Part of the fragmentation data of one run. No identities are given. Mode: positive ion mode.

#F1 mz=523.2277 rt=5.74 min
519.5231 10
505.2494 10
498.9844 9
498.4854 9
485.7017 7
467.1938 8
453.3343 9
451.4814 7
401.2183 14
378.1938 15
377.1937 40
363.6960 9
335.2178 7
277.2038 7
273.2228 7
266.9268 8
266.0959 8
250.9044 7
239.1169 7
219.0858 7
214.0622 8
212.0279 8
203.1201 9
202.1119 19
201.1101 40
195.1006 15
179.0940 8
178.1268 7
178.0935 19
177.0889 100
165.1255 8
165.0861 9
147.1191 10
129.0508 7
111.0431 14
105.0317 45

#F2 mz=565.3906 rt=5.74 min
563.3329 14
562.1947 9
549.2723 9
536.3102 8
522.8137 8
504.2600 11
498.9933 9
496.1594 8
429.2111 8
422.1475 7
377.1995 21
374.1899 15
365.1345 9
361.1903 8
334.1484 8
312.1818 7
295.2063 28
294.2017 100
284.1954 7
274.1767 7
273.1670 8
272.2122 7
221.1476 7
219.1123 7
206.0234 7
205.0742 8
203.0209 7
200.0967 7
193.0917 7
178.0840 7
177.0904 13
173.0921 8
162.1361 7
153.0399 10
123.0820 8
111.0400 7

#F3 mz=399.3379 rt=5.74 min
389.2019 6
374.2707 6
363.2525 6
350.9152 5
337.1170 5
328.1683 5
317.1899 5
311.1674 10
310.1897 7
298.2985 9
297.2954 41
297.0641 5
296.2927 100
294.1790 5
282.0844 7
279.1569 6
270.0052 6
263.1592 5
239.1289 6
231.1540 5
201.1076 7
178.9397 5
155.0485 5
145.0454 6
139.1140 5
128.0589 6
127.0059 5
125.0552 5
123.1151 5
105.0373 5

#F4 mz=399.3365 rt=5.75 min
397.3346 4
397.2595 4
385.2465 6
381.2415 6
379.1752 5
369.6540 4
362.2793 5
349.1668 4
346.1123 5
337.9241 4
325.2391 4
318.9379 5
317.1898 4
316.1886 5
310.1564 7
300.0768 4
299.0927 4
298.2863 8
297.2947 30
296.2917 100
221.1459 5
200.0894 5
197.0094 5
189.1092 4
171.1072 4
165.9967 4
163.0767 4
147.1167 9
147.0805 6
145.0381 4
127.0686 5
123.0776 5
105.0312 4

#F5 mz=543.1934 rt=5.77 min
514.0091 23
510.0023 23
509.1077 23
507.9992 24
499.9841 27
498.4923 100
486.2670 29
480.5363 27
480.4794 70
458.1533 24
419.1382 33
362.9229 28
337.1019 100
316.2593 30
312.3012 23
307.2205 22
307.1856 24
306.8651 23
284.1585 28
268.1983 22
261.1794 23
261.1063 64
258.0912 21
231.9103 21
229.1543 23
197.1267 28
183.0991 21
177.0895 62
150.9857 23
141.0671 27
124.1187 22
123.0789 22
119.0852 21
107.9878 24
105.0312 36
97.0626 26

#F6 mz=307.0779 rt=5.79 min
305.2722 10
292.1996 22
291.1921 100
289.2147 11
281.9142 13
276.1060 12
274.1833 10
271.1712 19
269.0521 10
263.1983 32
251.0524 18
246.1903 10
238.9970 11
229.0640 11
223.1746 11
220.1347 10
219.1682 10
201.1640 13
193.1221 10
190.0757 15
180.1118 10
179.1015 18
175.1121 10
171.1203 11
171.0995 10
165.0880 18
164.0797 11
163.1046 10
163.0728 70
153.0906 19
137.0930 12
117.0653 10
109.1036 18
107.0828 10
105.0720 11
105.0333 28

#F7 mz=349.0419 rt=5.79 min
346.1901 8
345.0849 8
336.1722 9
330.1699 12
330.0840 9
329.0834 7
312.2099 10
308.0900 19
307.0907 100
298.1823 10
287.0952 10
264.0114 9
256.0130 11
213.1498 8
206.0263 9
202.0759 9
191.0884 8
164.0633 11
163.0742 19
151.0688 11
133.1000 9
131.0778 8

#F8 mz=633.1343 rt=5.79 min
367.0707 5
350.0647 8
349.0584 43
308.0946 18
307.0920 100
163.0731 4
105.0304 3

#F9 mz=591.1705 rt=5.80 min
589.3961 6
574.2245 5
487.0478 6
475.2297 5
459.3287 5
453.1371 5
452.6505 5
446.1221 5
433.2613 5
428.6881 5
399.0217 6
382.9555 5
377.6670 5
353.1310 5
349.0629 6
327.2574 6
325.1066 6
317.9304 5
312.1889 6
309.1038 5
308.0962 20
307.0920 100
305.2166 5
295.2029 5
290.1487 5
267.1584 10
262.1088 14
261.1104 25
245.1339 6
237.1105 5
237.0737 5
211.1057 13
179.1046 5
163.0751 6
155.1104 5
105.0327 9

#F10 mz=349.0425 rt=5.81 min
347.1821 27
330.0795 100
328.1859 32
318.1573 42
317.1368 36
309.1785 39
308.0954 31
307.2553 54
307.0865 58
300.0355 36
299.1683 34
277.2170 34
261.0316 34
235.1246 39
223.0943 36
216.1412 36
201.0399 36
197.0067 32
178.0180 32
171.0786 44
154.0696 41
153.0866 32
153.0631 29
127.0484 37
105.0341 44

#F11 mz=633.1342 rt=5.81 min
631.2603 6
601.3797 6
568.8961 6
553.3502 5
533.1196 5
474.1337 5
461.1925 6
448.1484 6
376.1346 5
365.1342 13
350.0587 17
349.1483 5
349.0562 48
337.1038 16
327.0775 12
323.1378 8
310.0566 5
308.0930 12
307.0909 100
303.1537 5
301.1524 6
293.1822 13
293.1364 5
289.1573 5
288.9780 6
287.1423 6
285.0473 5
248.0091 5
219.0534 5
206.0576 5
178.9982 5
163.0754 14
159.1099 5
128.0611 6
121.1027 5
93.0695 5

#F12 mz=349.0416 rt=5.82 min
347.2130 100
338.1947 66
337.1973 71
329.2194 69
329.0815 63
326.0356 66
314.1380 63
309.0632 54
307.0953 43
303.0599 54
302.2091 60
293.2148 63
280.2342 60
277.2137 63
239.1660 57
235.1582 54
213.1696 66
205.0799 54
205.0486 60
200.0433 63
163.0703 51
153.0325 57
152.0821 83
151.0956 69
150.0978 63
105.0679 60

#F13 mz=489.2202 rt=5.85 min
487.3355 100
473.3201 56
472.2957 59
471.2852 59
458.8601 68
440.9928 65
423.3330 59
404.2333 62
353.1160 59
299.2200 59
295.1927 56
274.1603 56
233.1534 62
222.1032 59
188.1018 68
153.0300 65
133.0990 59
121.0984 62
105.0292 65

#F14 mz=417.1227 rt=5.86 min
415.2419 100
401.2145 59
400.2934 66
399.0732 66
337.2775 66
335.2249 72
329.0887 72
319.3250 90
319.2646 93
316.0047 72
312.1922 69
273.0226 83
247.1332 66
218.1010 66
217.1536 76
212.9552 72
191.1763 72
177.0897 97
175.1436 72
171.0630 79
160.9837 66
137.0255 72
133.0609 79
129.0530 90
109.0627 69

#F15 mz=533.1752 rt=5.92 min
521.1455 4
504.1404 10
503.1373 32
399.1095 7
364.1222 6
363.1261 9
362.1258 100
313.0992 3
163.0739 12
106.0343 4
105.0318 27

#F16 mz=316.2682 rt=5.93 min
313.0957 9
301.2075 5
261.2179 5
255.2278 9
221.1357 5
221.0027 5
217.1009 5
177.0896 8
175.0725 5
175.0090 4
167.1411 5
150.0579 8
149.0585 100
132.9715 6
106.0826 11
106.0340 5
105.0326 26

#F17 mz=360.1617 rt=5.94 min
164.0761 13
163.0737 100
106.0337 4
105.0321 27

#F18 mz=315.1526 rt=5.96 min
313.1613 13
279.2265 9
278.0782 6
274.1798 5
247.0800 6
241.1933 8
237.2202 5
233.1259 6
215.0551 7
215.0201 6
178.0922 8
177.0881 18
175.0107 13
167.0665 7
151.0690 8
150.0563 5
149.0574 100
135.1145 7
132.9921 5
113.0983 6
106.0872 7
106.0381 7
105.0309 25

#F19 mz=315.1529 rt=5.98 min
313.2857 6
313.1553 14
311.1568 6
298.1719 4
279.2301 4
276.1422 5
263.2398 4
227.0284 4
219.2106 4
202.1182 4
196.0535 4
178.0918 7
177.0918 9
175.0098 3
151.0638 10
150.0624 15
149.0583 100
127.0417 5
111.0798 4
111.0442 5
105.0309 36

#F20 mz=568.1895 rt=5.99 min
566.3322 9
557.8492 4
549.3436 6
547.4500 4
535.5095 4
535.3530 4
530.0439 4
520.2983 4
496.3632 4
485.3513 4
483.2686 4
430.2332 4
386.1277 6
385.1263 9
373.2099 5
368.0542 4
355.1470 4
343.6682 4
342.1021 25
341.1003 98
337.1035 6
299.2613 4
261.1069 8
243.1644 4
239.1353 5
233.0775 4
226.0410 4
218.0717 4
195.0864 4
194.0876 4
193.0833 78
150.0618 11
149.1372 4
149.0577 100
137.0581 4
105.0316 28

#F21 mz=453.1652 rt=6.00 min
451.2987 31
438.2083 30
423.1244 28
414.1895 26
413.1827 31
387.2237 27
377.1943 39
370.1053 31
317.1812 32
315.1785 44
291.1825 31
277.2103 51
275.1965 27
273.1746 27
261.1281 26
261.0992 28
241.1325 26
226.1097 28
221.1536 32
219.0829 28
192.8376 28
192.8100 25
179.0993 31
178.0923 25
177.0892 100
166.0966 25
163.1350 25
160.0518 30
155.1030 25
150.0643 33
133.0840 26
116.0779 25
115.0744 88
111.0453 27
105.0307 44
98.9798 33

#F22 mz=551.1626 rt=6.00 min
549.2424 4
523.3640 5
515.4978 4
470.9832 5
446.3027 4
385.1280 4
365.1345 4
356.1449 5
352.1416 6
348.9812 4
347.1600 6
345.2453 5
342.1047 5
341.1012 14
339.1680 5
339.1102 4
312.0624 4
300.0046 5
293.1059 4
277.2105 4
277.1244 6
261.1086 14
233.1868 4
211.0564 5
195.1748 5
195.0828 4
194.0864 8
193.0840 46
150.0620 18
149.0579 100
137.0605 5
127.1090 4
125.0930 4
109.1043 4
106.0320 4
105.0323 55

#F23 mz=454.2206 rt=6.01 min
377.1937 10
315.1773 17
179.0950 4
178.0922 9
177.0891 100
123.0397 4
116.0748 3
115.0736 21
105.0317 23

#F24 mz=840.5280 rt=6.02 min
829.2101 54
824.5632 63
823.5458 73
772.2618 56
725.2365 56
676.9957 56
673.8644 61
657.5012 73
595.3315 49
561.8337 54
544.9754 51
525.2258 51
514.9337 66
501.3054 78
485.7894 56
441.2715 49
417.2030 54
416.0789 56
382.2749 54
323.1236 46
304.1234 49
287.1424 49
280.9070 51
265.1271 54
245.1370 54
233.1857 100
231.1752 46
214.9153 54
159.0749 51
150.0612 46
149.0886 49
147.0832 56
139.0789 59
130.0804 61
122.0673 54
119.0896 54

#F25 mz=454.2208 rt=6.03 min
452.3216 5
443.2164 5
438.2287 5
421.2939 4
415.3246 5
398.0768 5
378.1907 9
377.1935 15
367.1848 5
327.0953 6
323.1412 5
316.1810 6
315.1792 20
297.0947 4
268.1461 6
247.0831 6
243.1239 6
226.1514 5
179.1045 7
178.0937 16
177.0889 100
155.0855 5
116.0788 5
115.0743 46
114.1006 6
107.0374 4
106.0340 8
105.0320 22

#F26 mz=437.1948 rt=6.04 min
435.0573 5
386.1443 7
378.2004 6
377.1933 10
340.1103 15
321.1073 7
316.1790 8
315.1801 22
315.0475 6
314.0144 7
313.0498 6
301.0591 7
299.1234 7
288.1012 8
287.0445 7
286.1458 7
277.2069 13
275.2343 7
268.0354 8
248.1154 7
225.0733 6
196.9842 7
178.0937 10
177.0881 100
163.0741 13
162.9750 7
160.9912 8
147.1166 6
141.1096 7
133.0861 7
123.0400 15
116.0799 8
115.0739 14
106.0319 8
105.0311 40
97.0625 7

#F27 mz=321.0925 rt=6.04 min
319.0512 23
301.0314 30
286.2232 34
263.2289 22
247.0674 30
229.0578 28
202.0729 26
201.1441 27
201.1075 31
197.0066 28
177.0868 100
135.1168 32
131.1073 32
105.0333 26

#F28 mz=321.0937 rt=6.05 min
304.2168 23
303.2293 23
247.0112 24
199.1639 35
199.0461 21
179.0979 41
177.0931 100
106.0401 22
105.0308 23

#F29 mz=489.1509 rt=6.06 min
477.1207 5
459.1045 3
400.1108 5
399.1114 9
381.1003 8
349.1172 9
342.1055 4
341.1138 12
340.1122 100
338.0395 3
317.1299 4
178.9983 6
178.0894 4
177.0893 7
163.0742 10
160.9908 5
105.0316 25

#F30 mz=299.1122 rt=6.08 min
257.2469 4
178.0937 12
177.0892 100
123.0431 8
106.0340 3
105.0312 28

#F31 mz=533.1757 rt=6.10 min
531.3549 11
521.1587 8
511.0096 7
504.1381 13
503.1363 30
401.1214 8
400.1151 7
399.1117 16
393.1971 7
381.0954 18
365.6817 8
365.0990 8
363.1307 21
362.1260 100
362.0031 8
359.0775 9
351.1354 8
313.0993 8
305.2027 7
301.1041 7
285.0070 8
277.0912 8
273.1637 12
272.0345 8
217.1039 8
201.1471 9
201.1066 11
177.0987 9
164.0913 11
163.0744 21
149.0589 8
141.0908 8
138.1285 8
114.0977 10
107.0807 7
105.0316 26

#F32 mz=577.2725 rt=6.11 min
575.3538 12
527.3829 7
505.2562 8
456.2571 7
453.1411 7
404.1411 10
377.1975 17
375.1595 7
365.1274 18
362.1202 7
317.1614 8
317.1295 9
309.1469 11
263.1397 9
257.0031 7
255.1578 12
238.0757 9
234.1987 7
234.1683 8
207.1006 9
201.1107 8
184.1039 7
178.0913 11
177.0892 100
177.0087 7
163.0728 13
132.1086 8
129.0665 9
129.0507 9
123.0753 7
123.0386 21
114.1070 9
112.0436 9
111.0416 10
106.0340 8
105.0315 50

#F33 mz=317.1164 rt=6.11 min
315.3159 8
315.1888 10
314.2302 8
307.0531 8
285.1882 8
281.1001 8
277.0878 8
276.0791 20
275.0733 23
273.1682 8
257.0652 35
253.0028 8
239.0535 7
229.0789 10
221.0322 18
203.0260 10
187.0222 9
185.0103 6
178.0934 18
177.0898 29
167.0022 13
159.0296 9
151.0587 14
150.0600 15
149.0578 100
141.0954 11
129.0236 8
123.1151 8
107.0827 10
106.0354 10
105.0314 32

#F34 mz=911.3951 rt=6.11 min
909.5220 6
908.5173 15
801.4227 3
616.7966 3
615.8013 6
615.2824 16
614.7847 36
614.2826 62
602.3247 4
601.3227 6
474.2742 4
473.2710 5
457.1754 6
402.2192 3
401.2132 8
319.1263 4
318.1344 9
317.1311 100
273.1686 6
201.1082 5
177.0894 6

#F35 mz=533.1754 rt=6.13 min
521.1466 4
504.1382 4
503.1361 12
399.1100 9
381.0978 8
363.1273 13
362.1263 100
163.0732 11
105.0323 11

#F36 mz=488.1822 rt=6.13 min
458.1744 10
457.1702 27
439.1584 11
386.1053 8
385.1122 11
379.1018 7
371.1155 6
367.1086 7
340.1131 6
338.0411 13
320.1371 87
319.1183 6
317.1306 100
316.9101 6
293.0926 6
277.2964 6
276.0817 7
275.0797 34
273.1712 7
257.9831 10
257.0684 13
256.1124 7
255.1578 6
238.0941 6
229.0850 9
226.0951 6
221.9613 10
220.0844 7
202.0616 10
201.1100 13
193.9628 5
177.0855 8
164.0793 10
163.0736 10
151.9938 5
111.0388 5

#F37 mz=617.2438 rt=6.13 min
603.3287 9
602.3229 33
601.3197 100
401.2160 5
320.1350 10
273.1632 3
255.1535 5
202.1146 5
201.1100 33
183.0997 5
129.0531 6
111.0427 21
109.0972 3
101.0575 11

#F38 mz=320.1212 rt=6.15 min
303.2211 33
297.1360 40
288.0965 40
286.1123 48
281.2423 38
277.0746 42
276.0806 65
275.0784 100
259.0823 37
257.0650 98
249.2348 40
248.1688 37
245.2334 50
239.0553 54
238.0849 54
231.0875 37
223.0973 40
220.0844 42
201.1059 44
186.0568 44
185.0088 42
171.1202 38
165.1652 44
151.0883 37
147.0636 44
147.0275 46
129.0530 46
129.0168 38

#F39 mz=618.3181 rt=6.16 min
616.4161 4
604.3322 4
603.3261 9
602.3239 35
601.3190 100
438.3558 6
412.2471 4
402.2330 4
401.2205 4
387.1414 3
377.2612 4
371.1960 6
365.1355 4
350.2264 4
321.2350 8
321.1093 7
274.1799 3
273.1704 4
207.1407 4
202.1131 4
201.1103 24
199.0350 3
193.0833 3
184.0916 4
183.0942 5
178.0976 3
177.0875 6
168.1089 4
165.0962 3
155.1053 7
149.0667 5
129.0535 8
121.0623 3
111.0423 42
105.0658 4
101.0564 17

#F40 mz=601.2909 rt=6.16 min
599.4212 13
562.2859 13
490.6786 13
487.3021 12
482.2375 13
471.3066 15
450.7067 14
443.2207 12
421.7757 16
401.2179 15
385.2738 13
367.1370 14
366.1349 38
365.2711 13
365.1332 75
365.0546 12
351.1833 13
337.1132 12
334.0648 15
261.1012 20
221.1505 16
202.1140 12
201.1106 100
183.0991 19
181.1217 17
178.0949 14
159.0748 14
151.1445 14
147.0612 13
144.0199 14
137.0957 17
129.0534 12
113.0497 13
111.0434 31
109.1001 12
101.0553 14

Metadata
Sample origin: Homo sapiens
Mass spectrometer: maXis
Study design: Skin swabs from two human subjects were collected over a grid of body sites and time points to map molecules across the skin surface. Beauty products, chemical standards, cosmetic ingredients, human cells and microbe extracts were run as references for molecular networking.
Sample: material: skin swab
Title: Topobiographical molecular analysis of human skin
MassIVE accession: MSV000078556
